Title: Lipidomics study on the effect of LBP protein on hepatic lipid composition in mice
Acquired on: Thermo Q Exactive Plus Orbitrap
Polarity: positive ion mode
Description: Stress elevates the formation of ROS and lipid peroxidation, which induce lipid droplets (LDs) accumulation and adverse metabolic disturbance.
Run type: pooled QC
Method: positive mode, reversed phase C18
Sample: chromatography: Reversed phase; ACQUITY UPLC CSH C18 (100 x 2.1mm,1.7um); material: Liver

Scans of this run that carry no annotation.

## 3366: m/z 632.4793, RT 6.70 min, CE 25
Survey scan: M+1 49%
102.128:999

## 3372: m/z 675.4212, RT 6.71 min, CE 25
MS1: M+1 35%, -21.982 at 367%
75.045:31;75.050:9;168.847:12;168.865:7;301.221:5;675.420:999

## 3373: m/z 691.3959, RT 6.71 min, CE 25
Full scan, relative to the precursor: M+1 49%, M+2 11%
102.128:20;172.841:11;184.073:349;301.220:11;691.395:999

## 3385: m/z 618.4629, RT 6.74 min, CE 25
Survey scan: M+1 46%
88.112:999;348.255:38;600.462:49

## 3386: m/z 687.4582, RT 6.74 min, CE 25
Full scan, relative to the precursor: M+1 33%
123.903:59;135.074:53;145.906:57;184.073:753;301.238:88;385.278:57;557.382:66;599.370:999;599.476:46

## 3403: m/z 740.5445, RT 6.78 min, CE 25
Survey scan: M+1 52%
88.112:999;119.085:30;184.073:62

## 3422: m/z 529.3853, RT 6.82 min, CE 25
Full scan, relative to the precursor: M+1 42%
186.846:13;187.772:11;284.267:17;337.273:35;359.254:23;393.935:12;442.544:13;529.385:999

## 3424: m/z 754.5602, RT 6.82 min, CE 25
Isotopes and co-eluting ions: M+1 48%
102.128:999;119.086:38;184.073:97

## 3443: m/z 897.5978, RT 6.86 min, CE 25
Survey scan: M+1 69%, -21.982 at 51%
184.073:7;599.501:5;600.504:10;767.541:6;879.594:7;897.597:999

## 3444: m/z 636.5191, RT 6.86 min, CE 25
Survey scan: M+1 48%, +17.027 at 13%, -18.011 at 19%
95.049:557;95.086:512;107.086:404;109.065:391;109.102:476;123.117:482;165.127:619;184.072:999;337.273:456;601.514:377

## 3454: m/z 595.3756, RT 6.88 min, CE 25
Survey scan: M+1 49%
91.055:507;95.086:472;107.086:536;110.943:537;184.073:719;301.211:912;339.192:999;350.173:532;356.804:504;446.475:573

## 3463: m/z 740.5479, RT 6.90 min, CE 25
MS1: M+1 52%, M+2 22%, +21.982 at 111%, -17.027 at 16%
88.112:999;119.085:36;184.073:382;330.280:38

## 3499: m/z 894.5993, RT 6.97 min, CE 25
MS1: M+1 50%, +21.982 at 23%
86.097:75;146.982:51;184.073:999;643.469:141;767.462:74;826.535:118

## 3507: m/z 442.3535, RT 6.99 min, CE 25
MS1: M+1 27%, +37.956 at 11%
91.055:134;245.201:13;301.218:11;350.291:110;442.353:999

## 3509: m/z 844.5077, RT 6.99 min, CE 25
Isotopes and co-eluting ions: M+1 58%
86.097:208;146.982:193;162.956:135;184.073:999;459.248:139;593.454:312;661.479:374;717.446:184;776.520:359;785.460:359

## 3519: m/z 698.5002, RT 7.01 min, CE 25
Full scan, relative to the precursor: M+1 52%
91.055:41;111.044:32;119.086:999;129.055:62;135.081:37;264.268:37;385.294:40;653.443:59;698.501:85

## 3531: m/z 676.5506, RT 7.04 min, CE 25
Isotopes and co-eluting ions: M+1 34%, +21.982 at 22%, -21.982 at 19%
88.112:43;184.073:999;185.077:128;337.272:32;613.477:38

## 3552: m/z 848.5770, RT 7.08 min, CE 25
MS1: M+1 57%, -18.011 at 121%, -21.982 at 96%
86.097:75;184.073:999;575.500:48;665.510:310;789.501:186;848.574:131

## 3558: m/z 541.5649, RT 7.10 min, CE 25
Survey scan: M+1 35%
256.263:965;284.294:788;312.325:999;541.566:597

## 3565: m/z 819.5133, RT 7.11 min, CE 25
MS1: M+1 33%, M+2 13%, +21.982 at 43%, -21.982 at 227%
120.966:324;184.073:662;185.076:93;339.289:482;361.272:292;383.255:377;459.248:724;481.232:999;760.433:76;819.505:175

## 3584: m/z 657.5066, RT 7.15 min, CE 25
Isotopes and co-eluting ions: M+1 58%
184.074:84;229.288:21;321.239:80;337.275:21;377.266:32;425.466:17;460.330:35;657.507:999

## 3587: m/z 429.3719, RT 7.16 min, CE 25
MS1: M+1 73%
85.101:67;91.058:156;110.938:81;163.111:103;165.091:749;167.055:185;205.123:128;338.341:226;359.028:999;429.372:722

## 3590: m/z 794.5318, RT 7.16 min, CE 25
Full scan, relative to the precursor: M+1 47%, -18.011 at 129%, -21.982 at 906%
86.097:187;146.981:158;184.073:359;195.003:999;377.266:239;600.506:138;611.464:599;622.488:155;735.456:958;794.524:763

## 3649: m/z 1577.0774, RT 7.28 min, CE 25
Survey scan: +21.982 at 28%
86.097:38;184.073:999;185.076:59;804.552:95;805.556:102

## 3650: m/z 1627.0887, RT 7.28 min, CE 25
86.097:59;184.073:999;185.076:52;854.567:65;855.570:73

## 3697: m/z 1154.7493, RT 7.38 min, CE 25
219.174:482;221.117:442;415.173:454;563.226:452;579.220:936;635.284:769;691.342:541;745.285:999;747.412:632;801.342:384

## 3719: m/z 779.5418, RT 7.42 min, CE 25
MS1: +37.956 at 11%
86.097:50;184.073:999;185.077:120;596.464:34;779.536:71

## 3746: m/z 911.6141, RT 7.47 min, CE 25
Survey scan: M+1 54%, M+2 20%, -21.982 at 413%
227.892:12;227.920:5;781.555:5;893.603:8;911.612:999

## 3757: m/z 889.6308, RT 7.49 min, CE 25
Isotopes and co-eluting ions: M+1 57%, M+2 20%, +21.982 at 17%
126.055:149;184.073:235;261.126:108;335.236:86;424.283:88;442.294:396;519.324:210;682.539:223;759.569:999;871.621:678

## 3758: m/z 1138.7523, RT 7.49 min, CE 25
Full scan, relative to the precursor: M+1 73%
219.174:256;415.174:93;563.227:999;619.290:560;675.352:648;729.290:384;731.415:735;785.353:150;787.477:283;843.540:235

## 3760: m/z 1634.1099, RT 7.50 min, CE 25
86.097:50;184.073:999;804.552:99;830.568:105

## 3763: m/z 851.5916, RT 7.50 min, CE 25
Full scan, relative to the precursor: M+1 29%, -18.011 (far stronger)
86.097:45;184.073:999;185.076:113;833.587:58;851.597:46

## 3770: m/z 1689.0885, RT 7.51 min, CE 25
86.097:37;184.073:999;830.568:202

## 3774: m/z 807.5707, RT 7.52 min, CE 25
86.097:46;184.073:999;185.076:149;186.077:31;807.573:49

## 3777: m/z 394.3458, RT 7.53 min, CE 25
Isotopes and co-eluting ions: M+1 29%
98.583:14;394.346:999

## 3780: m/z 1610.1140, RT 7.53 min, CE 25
86.097:43;184.073:999;780.552:106;830.568:110

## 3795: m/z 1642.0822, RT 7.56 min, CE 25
86.097:44;184.073:999;830.568:205

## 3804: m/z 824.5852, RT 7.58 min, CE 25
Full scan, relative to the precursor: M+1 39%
86.097:47;184.073:999;339.289:64;340.292:59;824.579:93

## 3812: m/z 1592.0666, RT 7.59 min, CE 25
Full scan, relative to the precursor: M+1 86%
86.097:39;184.073:999;780.553:39;830.568:181

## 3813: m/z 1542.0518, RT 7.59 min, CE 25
86.097:30;184.073:999;185.076:64;780.552:115;781.556:118

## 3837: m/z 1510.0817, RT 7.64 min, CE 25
86.097:37;184.073:999;185.076:60;730.538:70;731.541:62;780.552:63;781.556:68

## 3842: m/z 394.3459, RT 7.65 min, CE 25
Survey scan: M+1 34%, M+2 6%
98.583:14;323.259:5;394.346:999

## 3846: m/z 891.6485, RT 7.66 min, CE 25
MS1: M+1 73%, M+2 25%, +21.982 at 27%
149.074:395;261.126:108;426.299:266;444.309:131;503.329:739;521.339:499;615.381:91;633.392:175;761.584:999;873.636:618

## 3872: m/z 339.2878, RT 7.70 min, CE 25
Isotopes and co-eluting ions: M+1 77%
81.071:108;83.086:143;93.070:47;95.086:139;97.101:83;109.102:86;121.101:93;135.117:81;149.132:61;339.289:999

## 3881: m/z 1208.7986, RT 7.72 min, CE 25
201.091:436;219.174:82;257.153:999;259.168:511;675.352:65;727.382:111;731.414:76;783.444:163;839.505:82;895.570:93

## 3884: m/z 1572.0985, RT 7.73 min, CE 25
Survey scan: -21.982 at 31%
86.097:57;184.073:999;780.552:102;792.552:96;1572.099:35

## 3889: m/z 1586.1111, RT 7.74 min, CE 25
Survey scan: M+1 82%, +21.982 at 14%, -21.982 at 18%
86.097:48;184.073:999;756.554:72;830.567:75;1586.113:33

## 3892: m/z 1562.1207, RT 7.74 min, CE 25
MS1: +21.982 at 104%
86.097:41;184.073:999;185.076:64;756.552:54;757.556:48;806.568:46;807.572:51

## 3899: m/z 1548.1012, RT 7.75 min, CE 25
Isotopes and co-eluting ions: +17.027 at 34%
86.097:47;184.073:999;185.076:61;756.552:68;757.556:63;778.534:32;792.552:66;793.556:77

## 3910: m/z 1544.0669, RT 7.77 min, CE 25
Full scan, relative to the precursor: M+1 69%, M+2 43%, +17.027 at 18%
86.097:30;184.073:999;756.552:232

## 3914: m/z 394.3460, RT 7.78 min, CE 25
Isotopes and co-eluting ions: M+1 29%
394.225:7;394.283:6;394.346:999;394.401:64

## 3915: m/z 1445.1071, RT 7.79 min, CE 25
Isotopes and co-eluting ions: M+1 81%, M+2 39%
86.097:35;184.073:999;689.558:55;756.552:103;1445.104:32

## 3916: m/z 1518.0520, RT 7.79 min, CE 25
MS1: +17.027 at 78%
86.097:35;184.073:999;730.538:89;756.553:127

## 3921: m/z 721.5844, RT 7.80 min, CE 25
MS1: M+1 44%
86.097:35;184.073:999

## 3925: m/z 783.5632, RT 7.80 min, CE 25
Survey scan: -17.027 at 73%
86.097:49;184.073:999;185.076:334;186.077:237;783.563:78

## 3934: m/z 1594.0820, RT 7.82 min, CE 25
86.097:35;184.073:999;806.567:205

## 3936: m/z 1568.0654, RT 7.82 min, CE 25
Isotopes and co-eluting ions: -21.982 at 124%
86.097:34;184.073:999;185.076:63;780.552:105;781.556:105

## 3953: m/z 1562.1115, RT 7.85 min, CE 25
86.097:39;184.073:999;756.553:98;806.568:97;1562.113:42

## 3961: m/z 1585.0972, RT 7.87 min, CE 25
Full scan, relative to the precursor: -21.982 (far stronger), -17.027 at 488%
86.097:221;146.982:221;184.073:999;645.485:198;646.488:174;647.502:196;778.534:211;779.539:169;828.550:170;829.554:188

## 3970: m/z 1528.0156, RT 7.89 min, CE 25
184.073:999;311.258:121;597.486:254;598.491:320;599.494:142;647.503:337;648.506:536;649.509:261;780.553:90;781.556:87
